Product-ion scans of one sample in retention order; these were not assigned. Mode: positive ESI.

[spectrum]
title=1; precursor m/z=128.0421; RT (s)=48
         m/e       height
=========================
     82.0143          508
     86.9932          699
    100.0247          999
    105.0036          597
    110.0089          190
    118.0351          223
    123.0140           60

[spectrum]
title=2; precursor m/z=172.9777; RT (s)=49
         m/e       height
=========================
     85.9592           22
     86.9432           65
     86.9933           27
    102.9379           30
    105.0037          242
    108.9616           65
    109.9591          587
    110.9559          144
    110.9625          999
    123.0141           68
    127.9692           35
    128.9647           53
    128.9730           50
    131.0193           27
    134.9989           65
    145.0345           74
    153.0096           43
    154.9522          102
    155.0362           21
    162.9939          188
    163.0453           30

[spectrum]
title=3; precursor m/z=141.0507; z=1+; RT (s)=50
         m/e       height
=========================
     72.9377          658
     81.0453           24
     82.9288          339
     90.9482          504
    100.0247           83
    100.8948          290
    100.9391          166
    101.0087           61
    101.0255          300
    105.0037           39
    108.9586          267
    113.9639          999
    114.0403           50
    118.0351           44
    118.9051           27
    118.9497           54
    119.0191          859
    119.0361          189
    123.9549          486
    124.0870           35
    125.9610           21
    131.9743          842
    132.0506           49
    136.9528           29
    137.0295          346

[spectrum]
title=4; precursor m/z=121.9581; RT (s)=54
         m/e       height
=========================
     80.9319          999
     97.0081           51
     98.9423          523
    116.9527          181
    121.9581          519

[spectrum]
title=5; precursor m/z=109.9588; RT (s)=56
         m/e       height
=========================
     82.0144           50
     86.9933          172
    100.0248          456
    105.0037          999
    109.9590           33

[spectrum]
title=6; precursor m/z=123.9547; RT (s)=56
         m/e       height
=========================
     80.0502           43
     82.9288          999
     96.0449           37
    100.0246           38
    100.9392          533
    101.0255          151
    105.9634           78
    118.9496          187
    119.0190           34
    119.0362           81
    123.9550          494

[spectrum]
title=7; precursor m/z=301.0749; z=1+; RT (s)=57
         m/e       height
=========================
     78.0492           18
     90.9773           53
     96.9225           23
    106.9510           22
    146.9450           25
    164.9206          403
    174.9386           22
    176.8682           90
    185.0916           20
    232.9077           47
    240.8407           18
    244.1928           22
    256.8794           86
    301.0753          999

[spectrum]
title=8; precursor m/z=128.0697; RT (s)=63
         m/e       height
=========================
     70.0659           17
     82.0144           36
     82.0375           40
     82.0657           21
     84.0814           13
     85.0515          315
     86.0486          249
     86.0548          383
     86.9933           61
    100.0248          135
    105.0037          118
    110.0092           13
    110.0321           90
    111.0502           16
    118.0352           46
    123.0140           18
    128.0694          999

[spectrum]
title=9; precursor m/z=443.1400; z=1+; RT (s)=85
         m/e       height
=========================
    144.9938           95
    145.9969           23
    179.0056           40
    210.0791           39
    221.0143           22
    232.0614          999
    233.0643          862
    234.0566          339

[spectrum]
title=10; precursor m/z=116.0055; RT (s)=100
         m/e       height
=========================
     70.0658          413
     76.9989          223
     79.0218          104
     84.0449           22
     86.0041          999
     88.0762           44
     93.0372           62
     95.0093          351
     98.0605           29
    107.0003           74
    107.9900           23
    108.9951           42
    116.0055          320

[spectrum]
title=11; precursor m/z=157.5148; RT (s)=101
         m/e       height
=========================
     76.9988           41
     79.0219          158
     86.0042          163
     95.0091           69
    107.0004          221
    108.9950           21
    116.0056          999
    125.0107          105

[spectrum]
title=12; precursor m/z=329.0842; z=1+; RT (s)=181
         m/e       height
=========================
     70.0659          338
     83.0107           60
    113.0211           65
    124.0367           55
    141.0228          146
    158.9970           53
    159.0330          440
    167.0310           74
    169.0347           54
    173.9844           62
    177.0424           71
    182.0424           86
    184.0279           46
    185.0120           54
    185.0420          172
    199.0572           49
    200.0936           68
    202.0025           48
    202.0382          108
    203.0227          406
    208.0572           79
    209.0615          160
    220.0129           51
    220.9971           46
    221.0328          239
    223.0680           89
    240.0719          120
    244.0587           87
    249.0831           97
    259.0131           51
    259.0967          100
    267.0952          999
    269.0668           57
    299.0952          251
    313.0568          176
    313.0874           69

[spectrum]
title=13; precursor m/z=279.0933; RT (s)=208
         m/e       height
=========================
     70.0658          999
    173.0513           20
    215.1391           41
    219.0569          465
    279.0933          787

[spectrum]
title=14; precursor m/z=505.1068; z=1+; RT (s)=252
         m/e       height
=========================
     84.0450           47
    142.0176          222
    142.9265           21
    143.0211           63
    144.0648           23
    160.0281          561
    161.0321          125
    178.0385          129
    182.0131           71
    183.0156           21
    200.0232          839
    201.0265          370
    218.0337          842
    219.0371          398
    236.0054           31
    237.0465           24
    290.0167           36
    296.9749           27
    325.0326           28
    325.0708          479
    326.0738          999
    343.0806          139
    344.0851          220
    362.0479           36
    367.1015           39
    395.9088           22
    416.9690           22

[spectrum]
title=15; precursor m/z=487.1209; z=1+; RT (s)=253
         m/e       height
=========================
     74.9762           68
    128.9866           41
    142.0178           39
    146.9966          184
    160.0282           91
    165.0072          999
    173.0121           50
    178.0384           32
    182.0124           54
    183.0177          338
    188.0236           24
    191.0227          325
    200.0231          704
    201.0075           36
    209.0329           86
    218.0336          734
    219.0177          559
    236.0444           34
    237.0282          250
    237.0498           26
    242.0334           54
    254.0340           22
    260.0446           91
    272.0438          224
    290.0544          566
    308.0659           94
    313.0704           26
    343.0481           21
    344.0653          984
    362.0762          286
    385.0901           20

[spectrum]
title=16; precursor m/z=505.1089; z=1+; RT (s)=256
         m/e       height
=========================
    142.0177          251
    143.0214           62
    158.0121           32
    160.0282          536
    161.0319          135
    175.1685           23
    178.0392          142
    179.0420           43
    182.0123           60
    200.0230          842
    201.0264          431
    218.0337          864
    219.0372          423
    236.0051           20
    236.0446           52
    241.0495           25
    272.0067           27
    290.0159           40
    325.0706          514
    326.0741          999
    343.0810          126
    344.0843          266
    362.0475           31
    443.0905           21

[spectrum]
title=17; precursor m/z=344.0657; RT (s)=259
         m/e       height
=========================
     70.0658           36
     72.0814           36
     74.9760          121
     84.0449           39
    116.0710           46
    128.9855           41
    131.9956           47
    142.0177           60
    144.0650           31
    146.9963          168
    160.0283          142
    165.0071          999
    173.0120           30
    178.0382           37
    183.0176          409
    188.0233           31
    191.0227          259
    200.0230          495
    201.0266           32
    209.0331           77
    218.0336          612
    219.0176          408
    236.0069           38
    236.0439           29
    237.0077           39
    237.0284          216
    242.0336           57
    256.0280           32
    260.0440           62
    272.0463          136
    274.0388           50
    290.0546          397
    308.0652           94
    312.0174           31
    316.0518           70
    344.0660           64

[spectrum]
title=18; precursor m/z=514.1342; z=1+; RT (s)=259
         m/e       height
=========================
     84.9602           43
    142.0176          175
    160.0281          464
    178.0386           89
    182.0115           69
    200.0230          846
    218.0337          999
    223.0383           28
    228.0175           63
    236.0435           32
    246.0288          214
    264.0391           36
    265.0488           20
    325.0706          884
    343.0814          229
    371.0773           49

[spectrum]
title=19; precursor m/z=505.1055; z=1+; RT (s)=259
         m/e       height
=========================
    110.0175           21
    140.1845           24
    142.0177          199
    143.0207           47
    160.0282          576
    161.0319          147
    178.0385          110
    179.0425           38
    182.0130           58
    183.0161           64
    200.0230          780
    201.0266          393
    218.0336          924
    219.0372          395
    223.0397           35
    236.0037           22
    236.0438           44
    241.0506           26
    290.0178           33
    325.0710          466
    325.1068           24
    326.0740          999
    335.1365           22
    343.0426           43
    343.0803          162
    344.0843          281
    362.0424           24
    367.1011           27
    403.8509           21
    411.3563           24

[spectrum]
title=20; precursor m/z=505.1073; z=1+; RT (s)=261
         m/e       height
=========================
    142.0177          249
    143.0217           38
    160.0282          651
    161.0324          181
    178.0256           27
    178.0383          159
    182.0129           64
    200.0231          918
    201.0264          420
    218.0337          958
    219.0370          413
    223.0388           59
    236.0447           59
    309.7199           27
    325.0709          551
    326.0740          999
    343.0803          165
    344.0835          274
    362.0401           38
    367.0964           30
    373.7023           27
    439.1194           31
    474.8227           29

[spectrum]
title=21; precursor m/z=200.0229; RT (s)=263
         m/e       height
=========================
     70.9810           22
     84.0450           22
     86.0606           25
    142.0176          290
    160.0282          999
    178.0387          207
    183.0442           38
    200.0231          352

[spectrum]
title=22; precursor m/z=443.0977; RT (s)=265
         m/e       height
=========================
    142.0175          124
    160.0281          441
    178.0385          108
    182.0123           41
    200.0230          757
    218.0336          999
    223.0388           32
    236.0442           47
    241.0497           24
    300.0381           37
    318.0488           51
    325.0705          211
    343.0814           66

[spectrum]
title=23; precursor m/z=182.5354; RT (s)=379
         m/e       height
=========================
     75.0447           48
     77.0078           27
     80.0022           33
     81.9999           59
     83.0497           20
     89.0077          364
     91.0051          143
     98.0129          788
    100.0103           48
    101.0070           21
    105.0206           25
    107.0181          120
    110.0127          193
    111.0444           58
    112.0101           75
    115.0047           31
    117.0024           29
    119.0180          999
    122.0124           79
    124.0101          357
    126.0075           66
    128.0231          549
    131.0178          630
    133.0153          301
    140.0230          195
    145.0151          102
    152.0230          216
    152.0410           27
    154.0204          321
    158.9965           93
    161.0283          230
    162.9914           25
    163.0259           21
    165.0072           20
    177.0070          168

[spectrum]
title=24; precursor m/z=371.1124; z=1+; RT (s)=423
         m/e       height
=========================
     70.0658           48
     84.0451           28
     97.0289           42
    116.0710           96
    128.0020           26
    128.0711           41
    146.0122           45
    164.0709           21
    182.0486           30
    184.0639           23
    186.0445           21
    192.0653           85
    200.0598           53
    202.0753           97
    227.0706           96
    227.1024          151
    245.0804           78
    247.0609           30
    253.0489           24
    263.0926           20
    265.0713           24
    271.0605          438
    289.0707          999
    294.0774           30
    307.0815           60
    312.0872           23
    335.1241           45
    353.1341           22
    371.1111          113

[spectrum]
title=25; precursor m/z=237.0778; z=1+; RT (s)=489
         m/e       height
=========================
     77.0062           45
     85.0290           26
     87.0446           23
     91.0547           23
    105.0372          999
    115.0393           29
    118.0324          196
    121.0650           39
    123.0478           46
    149.0598           96
    177.0546          183

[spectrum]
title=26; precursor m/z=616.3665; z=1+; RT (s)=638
         m/e       height
=========================
     80.0501          101
    152.0707          999
    616.3668          389

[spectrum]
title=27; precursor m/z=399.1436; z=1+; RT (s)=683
         m/e       height
=========================
     95.0497          198
    105.0703          276
    107.0495           88
    109.1016           92
    123.0443          257
    135.0443           85
    149.0599           89
    161.0598           84
    174.0679          101
    175.0757          113
    177.0547          852
    179.0339          183
    182.0804           84
    184.0977          104
    185.1149          140
    189.0910          130
    191.0340          290
    203.1068          448
    205.0496          417
    207.0654          292
    213.0910          223
    215.1067          223
    219.0652          192
    228.0845          100
    231.1016          573
    233.0809          591
    235.0601          653
    241.0856          117
    257.0404          305
    259.0965          877
    277.1070          470
    283.0600          113
    325.1075          145
    339.1703          105
    367.1170           95
    399.1398          999

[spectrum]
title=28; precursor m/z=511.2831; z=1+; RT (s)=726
         m/e       height
=========================
     70.0658          999
    105.0702           32
    109.1016           40
    160.0758           59
    182.0815           39
    229.1547          116
    283.1288          137
    311.1466          115
    326.2073           71
    366.1576          121
    409.2574           35
    511.2877          571

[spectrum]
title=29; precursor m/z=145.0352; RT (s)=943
         m/e       height
=========================
     71.0498           36
     78.9976           21
     84.0449           30
     85.0482           54
     97.0081          167
     99.0445          141
    121.9664           49
    122.0195          999
    127.0391           36
    145.0353           54

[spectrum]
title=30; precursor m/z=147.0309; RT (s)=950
         m/e       height
=========================
     91.0548           48
     97.0081          112
    119.0494           49
    119.0860           21
    122.0196           67
    123.9648           76
    124.0152          999
    142.0256          290
    147.0310           71

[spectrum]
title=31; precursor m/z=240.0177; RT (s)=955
         m/e       height
=========================
     70.9812           34
     84.0450           30
     88.9915           44
     91.0549           24
     92.9862           21
    107.0016           22
    114.0668           36
    124.9910           51
    126.0549           25
    133.0172           42
    134.0966           41
    143.0016          243
    145.0177           45
    150.0187           55
    152.0692           28
    152.1073           47
    155.0020           31
    158.9968           23
    161.0122          999
    165.9954           22
    173.0124          144
    179.0226          215
    184.0284           72
    191.0226          296
    194.0457           53
    194.0813           65
    194.1180           41
    198.0737           24
    199.0356           28
    199.0576           28
    209.0332           65
    212.1281           48
    214.0384           30
    217.0018          113
    217.0472           46
    235.0128          134

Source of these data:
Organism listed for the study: Streptomyces
Mass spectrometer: Q Exactive
Extract: methanol
Genotype: wild type
Dataset: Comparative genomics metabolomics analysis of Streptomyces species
